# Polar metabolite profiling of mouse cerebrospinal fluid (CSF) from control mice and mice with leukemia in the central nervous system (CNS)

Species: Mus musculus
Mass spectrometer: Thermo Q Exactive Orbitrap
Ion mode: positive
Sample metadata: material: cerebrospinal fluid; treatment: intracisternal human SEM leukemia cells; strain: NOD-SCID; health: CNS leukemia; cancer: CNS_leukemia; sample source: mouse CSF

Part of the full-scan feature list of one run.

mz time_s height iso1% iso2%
333.155 484 3.2e5 - -
352.086 484 2.6e5 - -
254.065 486 1.0e6 - -
208.045 486 7.4e5 - -
164.066 486 7.1e5 - -
267.118 486 6.5e5 - -
172.116 486 4.5e5 - -
104.111 486 3.3e5 - -
277.074 486 2.7e5 - -
357.092 486 2.6e5 - -
230.113 487 2.5e6 - -
265.111 487 1.7e6 21 -
174.039 487 1.3e6 - -
253.102 487 1.1e6 - -
351.043 487 9.5e5 - -
213.123 487 7.2e5 - -
318.128 487 7.0e5 - -
105.104 487 4.9e5 - -
284.123 487 4.9e5 - -
317.047 487 4.7e5 - -
202.180 487 4.6e5 - -
224.102 487 3.6e5 - -
174.095 487 3.5e5 - -
132.102 487 3.1e5 - -
408.150 487 2.9e5 - -
402.102 487 2.8e5 - -
294.053 487 2.6e5 - -
398.129 489 1.1e6 - -
389.118 489 9.5e5 - -
194.056 489 7.1e5 - -
290.159 489 6.5e5 - -
374.118 489 6.0e5 - -
194.066 489 5.9e5 - -
281.133 489 4.8e5 - -
335.144 489 4.3e5 - -
436.144 489 3.6e5 - -
392.286 489 3.6e5 - -
262.128 491 1.5e6 - -
408.179 491 1.2e6 - -
158.092 491 1.1e6 - -
127.039 491 1.1e6 - -
237.108 491 7.7e5 - -
249.079 491 4.9e5 - -
157.049 491 4.3e5 - -
393.149 491 3.8e5 - -
175.060 491 3.7e5 - -
320.144 491 3.5e5 - -
135.055 491 3.3e5 - -
311.086 491 3.2e5 - -
316.102 492 2.5e6 14 -
212.055 492 1.6e6 - -
354.082 492 9.2e5 - -
176.055 492 7.1e5 - -
248.123 492 5.2e5 - -
376.026 492 4.2e5 - -
140.126 492 3.8e5 - -
312.091 492 3.8e5 - -
323.144 492 3.7e5 - -
244.128 492 3.2e5 - -
110.023 492 3.2e5 - -
147.028 492 3.2e5 - -
396.149 492 3.1e5 - -
300.164 494 1.9e6 - -
291.118 494 1.6e6 - -
159.076 494 1.6e6 - -
211.107 494 1.0e6 - -
299.123 494 8.8e5 - -
287.075 494 6.5e5 - -
342.081 494 6.2e5 - -
277.089 494 6.1e5 - -
340.123 494 5.9e5 - -
197.055 494 4.7e5 - -
368.154 494 4.0e5 - -
332.144 494 3.8e5 - -
374.164 494 3.7e5 - -
140.070 494 3.4e5 - -
74.098 494 2.8e5 - -
271.092 495 2.7e6 10 -
186.039 495 1.6e6 - -
303.118 495 1.1e6 - -
258.060 495 1.0e6 - -
255.107 495 3.4e5 - -
286.102 497 1.4e6 - -
167.154 497 7.7e5 - -
307.095 497 6.5e5 - -
336.128 497 5.6e5 - -
269.133 497 4.6e5 - -
157.133 497 3.8e5 - -
363.139 497 3.5e5 - -
229.129 497 2.9e5 - -
166.053 498 2.4e6 - -
203.056 498 1.2e6 - -
376.134 498 1.0e6 - -
168.113 498 7.1e5 - -
343.160 498 6.9e5 - -
275.159 498 6.2e5 - -
112.112 498 4.7e5 - -
289.139 498 4.0e5 - -
366.139 498 3.6e5 - -
114.055 500 2.2e6 - -
